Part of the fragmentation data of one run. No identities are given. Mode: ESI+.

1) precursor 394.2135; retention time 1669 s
70.0659 ... 5; 124.0396 ... 18; 128.0708 ... 5; 149.0235 ... 3; 150.0268 ... 3; 160.0759 ... 17; 214.1229 ... 100; 215.1264 ... 10; 337.1544 ... 37; 338.1577 ... 5

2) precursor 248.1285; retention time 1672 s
109.1018 ... 4; 118.0781 ... 6; 130.0655 ... 22; 146.0602 ... 3; 150.0679 ... 6; 158.0604 ... 40; 160.0760 ... 4; 160.1245 ... 3; 161.0964 ... 26; 167.1070 ... 5; 184.1125 ... 11; 202.1230 ... 15; 212.1075 ... 10; 230.1180 ... 100; 231.1215 ... 10; 248.1286 ... 17

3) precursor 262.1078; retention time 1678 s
172.0395 ... 100; 173.0430 ... 5; 184.0760 ... 14; 186.0553 ... 11; 190.0502 ... 9; 198.0916 ... 11; 216.1023 ... 4; 226.0864 ... 6

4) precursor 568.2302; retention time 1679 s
225.0660 ... 42; 226.0696 ... 3; 327.1338 ... 100; 328.1373 ... 10

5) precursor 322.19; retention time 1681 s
56.0504 ... 17; 74.0608 ... 100; 157.0497 ... 14; 249.0660 ... 28; 250.0695 ... 4; 275.0813 ... 5; 304.1079 ... 21; 305.1109 ... 3

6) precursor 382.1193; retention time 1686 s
105.0340 ... 100; 106.0373 ... 5; 106.0656 ... 3; 134.0602 ... 39; 249.0661 ... 87; 250.0695 ... 10; 338.1287 ... 4; 364.1078 ... 12; 382.1187 ... 32

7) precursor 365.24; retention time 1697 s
88.0764 ... 4; 98.0607 ... 13; 116.0711 ... 4; 121.0289 ... 8; 213.1238 ... 3; 224.1034 ... 22; 256.1297 ... 100; 257.1334 ... 7; 288.1561 ... 7

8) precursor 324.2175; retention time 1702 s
57.0708 ... 12; 97.0654 ... 4; 149.0236 ... 100; 150.0270 ... 6; 196.1125 ... 6; 249.0661 ... 6; 278.0928 ... 47; 279.0964 ... 29

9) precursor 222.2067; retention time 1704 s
59.0500 ... 5; 105.0704 ... 5; 119.0495 ... 3; 149.0235 ... 100; 163.0391 ... 4; 177.0548 ... 14; 204.1022 ... 3

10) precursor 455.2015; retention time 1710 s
98.0969 ... 4; 167.0164 ... 7; 185.0271 ... 5; 200.1072 ... 13; 214.1228 ... 100; 215.1263 ... 7; 228.1388 ... 3; 244.1336 ... 9; 271.1806 ... 18

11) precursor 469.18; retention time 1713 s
151.0390 ... 4; 167.0164 ... 6; 214.0865 ... 4; 244.1334 ... 100; 245.1368 ... 9; 285.1599 ... 92; 286.1633 ... 11; 412.1760 ... 4

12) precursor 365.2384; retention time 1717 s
98.0606 ... 14; 116.0710 ... 3; 213.1235 ... 3; 224.1031 ... 21; 256.1293 ... 100; 257.1329 ... 8; 288.1556 ... 7

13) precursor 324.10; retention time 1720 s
146.0238 ... 4; 149.0236 ... 27; 196.1124 ... 4; 235.0871 ... 18; 249.0661 ... 5; 263.0819 ... 92; 264.0855 ... 9; 268.1082 ... 5; 278.0929 ... 55; 279.0770 ... 9; 279.0960 ... 16; 307.0717 ... 100; 308.0753 ... 12

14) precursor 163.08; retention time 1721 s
55.0552 ... 11; 57.0708 ... 31; 59.0500 ... 4; 73.0292 ... 4; 82.0145 ... 4; 83.0863 ... 10; 89.0604 ... 59; 91.0549 ... 4; 100.0250 ... 8; 101.0966 ... 5; 105.0340 ... 100; 106.0373 ... 5; 107.0708 ... 12; 107.0861 ... 3; 117.0703 ... 4; 145.0649 ... 9

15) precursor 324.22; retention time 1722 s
146.0239 ... 4; 149.0236 ... 16; 235.0869 ... 17; 263.0818 ... 96; 264.0854 ... 13; 278.0928 ... 11; 279.0767 ... 10; 279.0958 ... 7; 307.0716 ... 100; 308.0750 ... 18

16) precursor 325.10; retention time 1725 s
146.0238 ... 5; 149.0235 ... 13; 235.0869 ... 19; 236.0903 ... 9; 248.0583 ... 3; 263.0817 ... 100; 264.0852 ... 44; 279.0767 ... 12; 280.0802 ... 5; 307.0715 ... 99; 308.0749 ... 48; 309.0772 ... 4

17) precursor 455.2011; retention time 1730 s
86.0971 ... 7; 98.0970 ... 4; 167.0163 ... 6; 185.0269 ... 5; 200.1073 ... 14; 214.1229 ... 100; 215.1265 ... 8; 228.1387 ... 4; 244.1336 ... 9; 271.1808 ... 18

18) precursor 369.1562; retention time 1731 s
235.0867 ... 4; 263.0818 ... 23; 307.0715 ... 100; 308.0749 ... 13; 324.0977 ... 3

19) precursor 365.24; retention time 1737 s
98.0606 ... 12; 116.0710 ... 4; 213.1236 ... 4; 224.1032 ... 21; 256.1293 ... 100; 257.1331 ... 9; 288.1555 ... 7

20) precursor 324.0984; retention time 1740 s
146.0239 ... 4; 235.0869 ... 17; 263.0818 ... 94; 264.0853 ... 9; 279.0767 ... 11; 307.0716 ... 100; 308.0750 ... 11

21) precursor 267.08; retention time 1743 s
98.9847 ... 22; 120.0447 ... 10; 146.0239 ... 5; 239.0817 ... 10; 249.0661 ... 100; 250.0696 ... 24; 267.0767 ... 95

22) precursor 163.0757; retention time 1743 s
55.0551 ... 10; 57.0708 ... 29; 59.0501 ... 4; 73.0292 ... 3; 82.0145 ... 6; 83.0862 ... 12; 89.0604 ... 60; 91.0548 ... 4; 100.0249 ... 10; 101.0966 ... 5; 105.0340 ... 100; 106.0374 ... 5; 107.0708 ... 13; 145.0650 ... 10; 163.0755 ... 65

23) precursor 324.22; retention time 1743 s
146.0237 ... 4; 235.0867 ... 18; 263.0815 ... 93; 264.0851 ... 14; 279.0764 ... 11; 307.0713 ... 100; 308.0746 ... 16

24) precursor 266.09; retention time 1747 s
98.9847 ... 6; 120.0447 ... 6; 146.0237 ... 4; 239.0818 ... 8; 249.0661 ... 100; 250.0698 ... 7; 266.0927 ... 35

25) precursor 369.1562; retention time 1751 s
235.0869 ... 3; 263.0818 ... 23; 307.0716 ... 100; 308.0750 ... 14; 324.0978 ... 3

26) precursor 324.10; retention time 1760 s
146.0237 ... 4; 149.0234 ... 16; 235.0866 ... 19; 263.0815 ... 95; 264.0850 ... 9; 279.0764 ... 9; 307.0713 ... 100; 308.0747 ... 10

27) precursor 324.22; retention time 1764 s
146.0239 ... 4; 149.0235 ... 31; 235.0868 ... 19; 263.0817 ... 98; 264.0852 ... 12; 279.0767 ... 10; 307.0714 ... 100; 308.0748 ... 14

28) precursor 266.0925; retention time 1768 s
98.9847 ... 4; 249.0659 ... 100; 250.0693 ... 8; 266.0927 ... 37

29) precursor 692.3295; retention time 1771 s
110.0718 ... 10; 253.1338 ... 39; 265.1342 ... 5; 281.1282 ... 7; 309.1234 ... 4; 327.1336 ... 14; 424.1875 ... 100; 425.1902 ... 17; 537.2353 ... 5

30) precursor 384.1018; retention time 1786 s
56.0504 ... 94; 105.0340 ... 44; 106.0373 ... 21; 134.0603 ... 14; 135.0637 ... 11; 136.0429 ... 35; 249.0662 ... 100; 250.0699 ... 37; 251.0724 ... 6; 304.1085 ... 4; 365.1115 ... 6; 366.1242 ... 16; 384.1017 ... 69

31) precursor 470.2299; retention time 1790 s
231.1131 ... 3; 232.1207 ... 4; 244.1334 ... 12; 258.1491 ... 12; 270.1493 ... 3; 287.1754 ... 7; 300.1836 ... 7; 301.1913 ... 100; 302.1949 ... 9; 317.1865 ... 7; 363.3042 ... 3; 381.3157 ... 5; 437.2319 ... 20; 438.2359 ... 4

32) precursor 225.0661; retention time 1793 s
95.0861 ... 3; 105.0339 ... 9; 113.9640 ... 5; 119.0733 ... 3; 128.0496 ... 5; 134.0966 ... 6; 141.9587 ... 4; 146.0601 ... 100; 147.0634 ... 21; 149.0234 ... 11; 150.0268 ... 21; 164.0706 ... 4; 178.0863 ... 97; 179.0897 ... 23; 225.0659 ... 79

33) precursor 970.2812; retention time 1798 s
241.0602 ... 3; 346.0815 ... 10; 358.0833 ... 6; 372.0616 ... 6; 374.0771 ... 100; 375.0806 ... 8; 400.0575 ... 9; 417.0840 ... 20; 418.0678 ... 31; 564.1508 ... 8; 590.1309 ... 6

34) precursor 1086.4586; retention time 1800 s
110.0717 ... 100; 237.0984 ... 16; 265.0933 ... 9; 273.1347 ... 8; 282.1125 ... 7; 301.1297 ... 7; 471.1559 ... 8; 526.1978 ... 10; 554.1924 ... 10; 572.2032 ... 10; 663.2560 ... 11; 665.2354 ... 7; 681.2669 ... 19; 709.2618 ... 19; 816.3353 ... 16; 826.3190 ... 8; 844.3303 ... 22; 872.3251 ... 19

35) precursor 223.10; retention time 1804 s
59.0500 ... 4; 113.9641 ... 3; 141.9587 ... 4; 146.0601 ... 51; 149.0234 ... 100; 150.0267 ... 5; 177.0547 ... 13; 178.0863 ... 58

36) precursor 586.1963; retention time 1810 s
225.0660 ... 18; 309.1234 ... 41; 310.1266 ... 4; 345.0997 ... 100; 346.1031 ... 8

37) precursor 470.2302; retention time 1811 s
86.0971 ... 3; 232.1209 ... 4; 244.1335 ... 9; 258.1491 ... 12; 287.1752 ... 7; 300.1841 ... 5; 301.1913 ... 100; 302.1949 ... 10; 317.1862 ... 7; 437.2318 ... 19; 438.2371 ... 5

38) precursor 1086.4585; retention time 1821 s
110.0718 ... 100; 237.0986 ... 14; 239.1139 ... 7; 265.0933 ... 9; 301.1298 ... 9; 471.1556 ... 9; 526.1981 ... 11; 554.1934 ... 9; 572.2042 ... 9; 663.2573 ... 10; 665.2352 ... 9; 681.2676 ... 17; 691.2532 ... 7; 709.2639 ... 19; 816.3361 ... 22; 826.3187 ... 12; 844.3301 ... 23; 872.3275 ... 16

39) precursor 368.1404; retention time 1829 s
59.0500 ... 4; 69.0707 ... 2; 91.0549 ... 2; 105.0340 ... 7; 120.0812 ... 33; 130.0655 ... 3; 234.0794 ... 3; 249.0661 ... 54; 250.0695 ... 6; 277.0845 ... 8; 307.1228 ... 3; 323.1180 ... 6; 327.0782 ... 5; 351.1124 ... 10; 351.2690 ... 3; 368.1393 ... 100

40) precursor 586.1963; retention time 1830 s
225.0660 ... 19; 309.1235 ... 43; 310.1273 ... 5; 345.0997 ... 100; 346.1031 ... 11

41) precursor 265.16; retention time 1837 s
88.0764 ... 5; 105.0704 ... 6; 120.0449 ... 4; 238.0978 ... 48; 248.0821 ... 92; 249.0661 ... 100; 250.1355 ... 11; 265.1590 ... 24

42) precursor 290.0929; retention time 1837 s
249.0661 ... 100; 250.0696 ... 10; 290.0927 ... 35

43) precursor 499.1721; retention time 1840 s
58.0660 ... 14; 61.0405 ... 69; 172.0883 ... 24; 203.0338 ... 23; 259.0754 ... 27; 275.0700 ... 63; 287.0702 ... 87; 303.0650 ... 100; 304.0687 ... 12; 315.1013 ... 20; 321.0755 ... 21; 327.1015 ... 35; 343.0959 ... 36; 344.1018 ... 15; 349.0707 ... 54; 389.1008 ... 18; 421.1286 ... 82; 422.1327 ... 17

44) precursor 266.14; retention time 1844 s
98.9846 ... 8; 120.0446 ... 3; 205.0859 ... 8; 238.0975 ... 40; 239.1010 ... 4; 248.0819 ... 75; 248.1281 ... 27; 249.0659 ... 83; 250.0693 ... 10; 250.1351 ... 3; 266.1386 ... 100

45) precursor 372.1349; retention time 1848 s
101.0602 ... 3; 111.0445 ... 4; 129.0549 ... 5; 249.0660 ... 20; 266.0927 ... 4; 311.1179 ... 8; 337.0966 ... 100; 338.1004 ... 14

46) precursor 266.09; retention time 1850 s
98.9847 ... 4; 179.1068 ... 3; 205.0861 ... 32; 220.0970 ... 4; 220.1335 ... 4; 238.0977 ... 15; 248.0820 ... 34; 248.1283 ... 100; 249.0660 ... 73; 249.1318 ... 7; 250.0697 ... 7; 266.0930 ... 30

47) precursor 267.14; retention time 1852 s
98.9847 ... 18; 123.0806 ... 2; 179.1066 ... 2; 205.0861 ... 21; 206.0894 ... 6; 220.0968 ... 2; 220.1330 ... 2; 238.0976 ... 3; 239.1011 ... 3; 248.0818 ... 6; 248.1283 ... 58; 249.0661 ... 17; 249.0856 ... 6; 249.1318 ... 25; 250.0695 ... 15; 267.1422 ... 100

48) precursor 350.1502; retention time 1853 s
74.0972 ... 6; 84.0815 ... 10; 85.0655 ... 3; 186.0916 ... 11; 249.0661 ... 41; 276.0771 ... 18; 332.1392 ... 100; 333.1425 ... 13; 350.1501 ... 5

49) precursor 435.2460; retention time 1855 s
97.0653 ... 5; 109.1015 ... 4; 116.0710 ... 11; 123.0807 ... 4; 149.0235 ... 13; 153.1025 ... 4; 198.0397 ... 6; 213.1235 ... 100; 214.1272 ... 6; 225.0658 ... 3; 295.1766 ... 78; 296.1800 ... 8; 327.2026 ... 4; 371.1924 ... 38; 372.1963 ... 6

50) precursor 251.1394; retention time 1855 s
59.0500 ... 9; 74.0972 ... 4; 120.0573 ... 3; 123.0807 ... 4; 149.0235 ... 64; 177.0550 ... 6; 177.1024 ... 100; 178.1057 ... 5; 209.1287 ... 56; 210.1322 ... 4

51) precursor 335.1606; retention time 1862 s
97.0653 ... 3; 149.0234 ... 4; 160.0759 ... 10; 169.0759 ... 4; 181.0888 ... 4; 196.1123 ... 11; 213.0660 ... 4; 214.1228 ... 100; 215.1263 ... 9; 232.1335 ... 4; 245.0923 ... 78; 246.0957 ... 8; 267.1125 ... 5; 299.1391 ... 10; 300.1470 ... 6

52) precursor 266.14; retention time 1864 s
98.9847 ... 1; 179.1068 ... 1; 205.0861 ... 9; 220.0968 ... 1; 225.0661 ... 1; 248.0825 ... 2; 248.1282 ... 26; 249.0659 ... 23; 249.1316 ... 2; 250.0695 ... 3; 266.1387 ... 100

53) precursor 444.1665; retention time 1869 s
70.0659 ... 5; 72.0815 ... 4; 116.0708 ... 10; 173.0962 ... 16; 198.1274 ... 4; 203.0339 ... 100; 204.0372 ... 5; 221.0449 ... 4; 249.0392 ... 6; 275.0701 ... 4; 303.0651 ... 11; 317.1166 ... 11; 329.1168 ... 7; 345.1113 ... 22; 349.0704 ... 12; 384.2761 ... 5; 391.1176 ... 17; 409.1283 ... 9

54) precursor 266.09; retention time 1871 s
98.9847 ... 6; 179.1071 ... 3; 205.0860 ... 24; 220.0968 ... 3; 248.0823 ... 7; 248.1282 ... 70; 249.0659 ... 100; 249.1314 ... 4; 250.0695 ... 10; 266.0926 ... 39

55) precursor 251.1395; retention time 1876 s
59.0500 ... 7; 149.0235 ... 41; 149.1074 ... 3; 177.0548 ... 4; 177.1024 ... 100; 178.1057 ... 6; 209.1287 ... 57; 210.1321 ... 4

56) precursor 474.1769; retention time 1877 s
131.0494 ... 5; 203.0340 ... 16; 259.0755 ... 29; 260.0803 ... 5; 275.0703 ... 69; 276.0739 ... 10; 277.0863 ... 6; 287.0703 ... 87; 288.0738 ... 12; 293.0803 ... 9; 303.0652 ... 100; 304.0684 ... 14; 313.0492 ... 8; 321.0755 ... 16; 331.0598 ... 10; 349.0703 ... 34; 350.0732 ... 5; 421.1295 ... 5

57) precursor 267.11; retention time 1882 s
91.0548 ... 4; 95.0862 ... 2; 98.9847 ... 22; 120.0447 ... 79; 120.0811 ... 18; 121.0479 ... 3; 146.0238 ... 13; 146.0600 ... 3; 148.0394 ... 6; 222.0914 ... 5; 248.0822 ... 3; 248.1282 ... 5; 249.0660 ... 46; 249.1012 ... 3; 250.0692 ... 17; 250.0862 ... 7; 267.1128 ... 100

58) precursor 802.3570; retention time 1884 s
249.0660 ... 24; 261.0662 ... 5; 278.0926 ... 26; 323.1175 ... 15; 366.1233 ... 100; 367.1268 ... 9; 384.1339 ... 19

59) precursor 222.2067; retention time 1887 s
59.0501 ... 6; 149.0236 ... 100; 177.0550 ... 14; 186.0917 ... 12; 204.1023 ... 3

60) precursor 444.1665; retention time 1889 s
159.0442 ... 4; 173.0963 ... 4; 203.0341 ... 100; 204.0375 ... 7; 221.0446 ... 5; 249.0397 ... 6; 275.0704 ... 4; 303.0653 ... 13; 317.1173 ... 12; 329.1172 ... 4; 345.1119 ... 20; 346.1151 ... 3; 349.0706 ... 15; 367.0815 ... 4; 391.1181 ... 16; 409.1290 ... 9

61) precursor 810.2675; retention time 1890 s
249.0662 ... 25; 261.0663 ... 6; 278.0926 ... 26; 323.1180 ... 13; 366.1236 ... 100; 367.1275 ... 12; 384.1343 ... 18; 385.1380 ... 3

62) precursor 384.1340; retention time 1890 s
249.0661 ... 96; 250.0697 ... 8; 261.0662 ... 19; 278.0927 ... 30; 323.1179 ... 31; 324.1212 ... 3; 366.1235 ... 100; 367.1270 ... 15; 384.1346 ... 5

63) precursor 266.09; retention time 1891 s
91.0549 ... 4; 120.0448 ... 90; 120.0812 ... 25; 146.0239 ... 13; 148.0396 ... 6; 222.0916 ... 5; 248.0821 ... 4; 249.0662 ... 100; 250.0695 ... 7; 250.0865 ... 7; 266.0928 ... 41

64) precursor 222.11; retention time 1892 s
59.0500 ... 5; 149.0236 ... 84; 168.0811 ... 3; 177.0549 ... 11; 186.0917 ... 29; 204.1023 ... 6; 207.0894 ... 4; 222.1128 ... 100

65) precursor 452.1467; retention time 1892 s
180.0658 ... 7; 196.0607 ... 100; 197.0642 ... 4; 225.0661 ... 83; 226.0696 ... 5; 230.1178 ... 6; 241.0606 ... 4; 244.1335 ... 45; 258.1490 ... 8; 301.1911 ... 7

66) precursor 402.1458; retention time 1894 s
70.0659 ... 6; 86.0607 ... 5; 107.0497 ... 4; 120.0448 ... 62; 120.0812 ... 6; 132.0447 ... 8; 159.0556 ... 71; 160.0590 ... 5; 249.0663 ... 50; 261.0660 ... 6; 265.0612 ... 100; 266.0644 ... 8; 278.0929 ... 65; 279.0960 ... 4; 296.1034 ... 36; 384.1350 ... 38; 385.1375 ... 5; 402.1466 ... 6

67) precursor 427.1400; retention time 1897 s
107.0497 ... 5; 120.0447 ... 4; 131.0494 ... 9; 159.0442 ... 11; 161.0963 ... 5; 173.0962 ... 4; 175.0393 ... 7; 179.1067 ... 4; 203.0341 ... 100; 204.0375 ... 6; 275.0705 ... 8; 293.0806 ... 4; 303.0652 ... 8; 309.0760 ... 11; 317.1170 ... 11; 335.1275 ... 9; 345.1117 ... 8; 363.1224 ... 5

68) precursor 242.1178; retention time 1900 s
95.0862 ... 5; 97.0656 ... 4; 109.1018 ... 4; 113.0603 ... 4; 121.1015 ... 5; 123.0809 ... 4; 181.0885 ... 4; 182.0967 ... 100; 183.1004 ... 6; 196.1124 ... 69; 197.1157 ... 6; 200.0711 ... 4; 210.0763 ... 88; 211.0796 ... 7; 214.1223 ... 4; 224.1074 ... 12; 225.0661 ... 12; 242.1178 ... 61

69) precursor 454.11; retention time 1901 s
196.0609 ... 9; 197.0643 ... 5; 198.0223 ... 7; 225.0662 ... 100; 226.0697 ... 16; 244.1337 ... 17; 245.1371 ... 21; 259.1529 ... 4; 302.1953 ... 3

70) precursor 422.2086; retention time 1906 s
72.0816 ... 3; 120.0448 ... 6; 166.0501 ... 10; 214.0865 ... 6; 225.0661 ... 13; 285.1600 ... 100; 286.1635 ... 9; 287.0704 ... 3; 303.1705 ... 5; 329.1165 ... 3; 347.1277 ... 3; 373.1069 ... 5; 422.2085 ... 5

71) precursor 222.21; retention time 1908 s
59.0500 ... 4; 149.0236 ... 100; 177.0549 ... 13; 186.0916 ... 13; 207.0893 ... 6

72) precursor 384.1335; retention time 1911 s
249.0662 ... 99; 250.0698 ... 9; 261.0663 ... 20; 278.0928 ... 29; 279.0964 ... 3; 323.1181 ... 29; 324.1214 ... 5; 366.1236 ... 100; 367.1272 ... 17; 384.1349 ... 4

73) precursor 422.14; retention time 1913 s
166.0501 ... 84; 167.0534 ... 3; 198.0764 ... 15; 225.0661 ... 100; 226.0697 ... 7; 285.1601 ... 12; 287.0706 ... 3; 329.1172 ... 4; 347.1277 ... 3; 373.1072 ... 5

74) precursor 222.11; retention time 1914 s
59.0500 ... 6; 149.0236 ... 100; 177.0549 ... 16; 186.0916 ... 7; 207.0894 ... 3; 222.1127 ... 83

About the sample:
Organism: Aspergillus terreus
Instrument: Q Exactive
Dataset: FAC-MS A terreus
Accession: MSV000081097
